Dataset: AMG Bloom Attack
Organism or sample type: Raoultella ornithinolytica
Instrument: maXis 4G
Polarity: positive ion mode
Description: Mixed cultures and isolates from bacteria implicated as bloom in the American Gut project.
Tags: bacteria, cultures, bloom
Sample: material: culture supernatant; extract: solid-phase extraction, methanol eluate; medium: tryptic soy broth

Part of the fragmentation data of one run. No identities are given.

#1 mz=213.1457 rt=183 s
#M/Z	Abund [%]
86.0947	2
97.0970	2
114.0805	1
114.0965	3
125.0117	2
130.0615	2
140.1418	3
143.1052	1
145.0604	2
155.0737	2
164.0910	2
185.0717	2
186.0579	1
187.0251	1
192.1263	2
193.0687	2
211.1397	1
213.1459	100

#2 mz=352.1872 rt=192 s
#M/Z	Abund [%]
84.0432	5
116.0668	2
123.0555	10
137.1070	6
150.0766	2
179.1175	66
180.1196	9
194.1196	2
207.1131	7
235.1075	100
236.1127	18
350.2060	3
352.1880	51

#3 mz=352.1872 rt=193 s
#M/Z	Abund [%]
84.0437	4
123.0547	12
130.0852	3
133.0745	3
135.0573	4
137.1033	4
151.0869	3
156.0785	3
166.1233	3
167.1182	5
179.1171	49
183.1493	4
235.1075	100
236.1106	15
237.1243	5
306.1497	5
350.2046	3
352.1873	37

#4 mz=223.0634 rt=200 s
#M/Z	Abund [%]
119.0346	10
122.0589	12
138.0282	10
150.1039	14
157.9727	9
159.0943	12
169.0345	9
170.9939	10
178.0609	10
191.0025	73
192.0038	20
196.1382	14
196.9735	23
205.1640	12
207.0326	43
208.0367	28
209.0103	100
223.0619	89

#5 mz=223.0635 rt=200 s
#M/Z	Abund [%]
96.0794	17
133.0173	12
150.1189	14
160.0753	11
163.0232	9
173.0164	9
180.9847	9
187.7864	11
190.9983	21
194.0770	13
207.0322	39
207.1571	15
208.0331	23
209.0099	58
210.1136	12
211.0120	11
214.9869	19
223.0618	100

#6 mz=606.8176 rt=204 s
#M/Z	Abund [%]
116.0717	21
120.0780	24
136.0757	42
154.1217	17
155.0812	30
182.1194	14
217.1328	30
229.1512	18
230.1124	100
245.1273	14
252.1282	14
281.1859	21
344.1748	32
365.2206	19
379.2019	25
399.1993	15
583.3184	34
584.3242	16

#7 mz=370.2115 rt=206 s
#M/Z	Abund [%]
86.0932	16
132.0992	11
160.0510	11
178.0606	45
183.1487	14
188.0462	11
205.0749	7
206.0564	37
207.0592	10
211.1424	19
229.1548	96
230.1521	9
269.1391	8
273.1336	100
274.1385	24
301.1289	97
302.1335	10
302.1514	10

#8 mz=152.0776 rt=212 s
#M/Z	Abund [%]
83.0629	26
99.0272	29
101.0307	23
109.0770	19
113.0180	29
122.0850	17
123.0705	30
123.0933	50
127.1096	21
128.9505	18
129.0591	67
132.0697	32
133.0751	23
133.0970	25
135.0920	82
137.0305	26
138.0679	100
139.0598	25

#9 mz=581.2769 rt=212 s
#M/Z	Abund [%]
120.0744	10
126.1202	9
140.0000	11
169.1628	9
170.0518	11
170.0785	11
221.1644	9
244.1291	11
333.1211	10
351.1982	10
418.6933	10
465.2166	13
531.7346	17
548.7466	9
572.2725	11
572.7723	11
578.2610	13
581.2769	100

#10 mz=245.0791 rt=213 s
#M/Z	Abund [%]
91.0532	29
98.0552	17
101.0400	19
120.0799	100
124.0680	19
153.0674	24
155.0714	22
172.1144	21
181.0936	33
185.1158	25
189.1035	31
198.1195	31
205.0638	23
217.1390	35
218.1517	33
221.0954	31
233.0855	20
234.1088	35

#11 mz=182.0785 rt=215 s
#M/Z	Abund [%]
79.9470	11
111.0677	13
112.0757	10
127.0706	11
127.1202	26
131.9712	11
133.0745	11
135.0875	10
138.0624	18
139.0855	10
151.0836	10
153.0970	13
153.1445	12
155.0427	10
155.1154	28
163.0889	17
164.0685	21
182.0811	100

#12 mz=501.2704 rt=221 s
#M/Z	Abund [%]
86.0941	9
116.0702	7
136.0758	100
137.0799	22
155.0801	14
184.1359	9
194.0839	6
229.1562	20
245.1244	11
248.0692	7
273.9940	6
284.1348	7
286.1678	11
317.1512	8
371.2156	7
383.2279	29
399.2046	18
483.0936	7

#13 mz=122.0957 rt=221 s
#M/Z	Abund [%]
105.0685	100
122.0952	26

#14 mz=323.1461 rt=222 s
#M/Z	Abund [%]
95.0041	7
98.9824	7
146.9945	8
149.1347	7
170.0123	7
176.8913	7
197.1219	8
198.9652	8
219.0175	7
221.1513	8
224.0360	7
229.0895	8
257.1169	9
303.0258	7
303.1230	9
310.2280	7
317.0999	22
323.1462	100

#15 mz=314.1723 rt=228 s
#M/Z	Abund [%]
84.9592	15
120.0805	15
126.0742	11
156.0728	9
173.0476	9
184.1270	8
188.0700	21
214.0656	12
220.0755	8
236.0643	8
241.0739	8
242.0864	14
243.0884	12
247.0628	11
271.0846	35
279.2492	9
287.1490	10
314.1748	100

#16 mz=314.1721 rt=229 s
#M/Z	Abund [%]
86.0949	47
110.0692	34
140.0526	30
141.1333	29
184.0758	29
185.1172	29
200.1007	39
215.0780	72
216.0727	43
217.0939	36
242.0821	36
243.0937	37
245.1195	42
261.1512	30
270.0619	32
271.0869	100
289.0954	64
294.0545	36

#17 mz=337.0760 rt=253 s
#M/Z	Abund [%]
99.0928	7
99.9858	11
130.0680	10
172.0305	9
179.0012	14
204.0831	7
211.1341	15
226.1207	8
244.1366	9
275.0498	7
299.1548	8
313.1077	10
313.2902	11
317.1028	7
330.1194	9
331.1224	18
332.1387	7
337.0731	100

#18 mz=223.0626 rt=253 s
#M/Z	Abund [%]
106.0765	11
111.9698	8
120.0768	28
124.0825	9
133.0758	13
155.0123	11
160.9513	11
182.9725	12
186.0131	9
186.0329	11
190.9993	17
194.9942	13
195.0300	13
207.0322	11
208.0315	11
209.0086	40
209.9485	11
223.0628	100

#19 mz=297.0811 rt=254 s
#M/Z	Abund [%]
82.9888	49
84.9571	58
86.0925	52
93.0494	46
118.9995	66
132.0811	46
165.0047	49
174.0500	49
201.0647	57
223.0249	54
237.0245	45
247.1203	78
248.9902	63
255.1402	48
265.1316	65
267.0059	100
267.9982	58
283.0335	78

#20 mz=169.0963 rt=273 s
#M/Z	Abund [%]
88.9503	12
98.0608	12
98.0941	8
120.0418	10
124.0054	7
124.1123	15
126.0444	5
140.9535	9
142.1162	11
143.9873	12
149.0116	10
165.1367	10
169.0985	100

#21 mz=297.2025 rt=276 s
#M/Z	Abund [%]
85.1011	15
100.1125	10
126.0553	9
130.0898	15
132.0714	11
146.0932	17
167.1157	10
186.1852	15
204.9481	13
215.0210	12
229.1791	11
241.0695	10
241.8925	9
277.2227	11
279.2130	11
291.0967	15
295.2202	9
297.2006	100

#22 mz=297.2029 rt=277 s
#M/Z	Abund [%]
102.9682	12
111.1151	16
118.9994	13
125.0915	17
130.0520	12
173.9063	17
195.0578	12
197.0539	13
207.0467	15
213.0571	15
223.1227	12
225.0464	15
232.9616	12
255.2869	15
257.2400	20
289.0652	12
295.0988	14
297.2024	100

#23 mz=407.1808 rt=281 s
#M/Z	Abund [%]
74.9323	12
95.0585	5
121.0225	5
192.0556	5
197.1253	6
204.9964	6
215.0756	5
239.1062	6
243.9430	5
271.0986	5
297.0627	6
344.1057	7
346.0511	5
365.1734	7
383.0965	6
388.1143	5
405.6729	7
407.1821	100

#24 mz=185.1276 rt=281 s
#M/Z	Abund [%]
87.0987	14
95.0809	14
114.0880	17
128.9885	14
135.9718	13
137.0708	18
138.0257	21
140.1039	28
149.0131	15
151.9851	14
156.9686	14
161.0685	26
162.0105	15
163.1205	33
166.1511	16
173.0795	49
179.9758	14
185.1302	100

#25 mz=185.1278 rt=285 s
#M/Z	Abund [%]
81.0295	27
84.9611	27
86.0978	30
97.9895	34
115.9688	25
116.9498	26
131.9750	20
140.1063	25
143.0624	26
143.9912	32
161.0750	28
165.0340	23
170.0701	26
175.0757	26
176.9729	23
179.9762	20
182.0802	29
185.1310	100

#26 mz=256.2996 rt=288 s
#M/Z	Abund [%]
83.0474	6
85.1010	8
136.0475	6
181.0987	5
195.1303	8
197.1271	11
198.9514	6
208.9689	6
229.9276	4
233.0820	5
234.1116	10
239.1497	4
243.1169	7
246.0614	11
248.9279	6
256.2989	100

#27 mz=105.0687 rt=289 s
#M/Z	Abund [%]
83.9730	7
88.0229	8
97.0058	16
103.0556	9
105.0689	100

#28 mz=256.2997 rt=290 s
#M/Z	Abund [%]
85.1021	11
98.1068	10
99.9865	10
102.0639	13
110.0687	15
114.0372	9
150.0099	7
163.0040	17
163.0909	7
164.0501	17
184.9695	7
195.1120	8
220.1008	9
225.1224	8
227.1368	7
238.0733	12
243.1229	14
256.2997	100

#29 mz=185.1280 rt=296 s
#M/Z	Abund [%]
86.0900	34
117.0774	23
117.9507	22
119.9593	17
129.0564	18
130.0837	19
133.0299	18
139.9901	16
140.1132	31
152.0639	36
157.1364	30
163.0655	17
165.1417	21
170.0560	20
173.0815	18
178.1487	20
179.9770	20
185.1247	100

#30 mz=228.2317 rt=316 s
#M/Z	Abund [%]
86.0944	4
102.0896	5
116.0720	4
139.0822	4
144.9793	3
159.1191	3
168.9886	3
169.0964	3
181.0988	16
182.0925	2
199.1674	3
204.1083	2
207.1014	3
211.1072	5
211.1375	4
222.0182	3
226.1245	3
228.2312	100
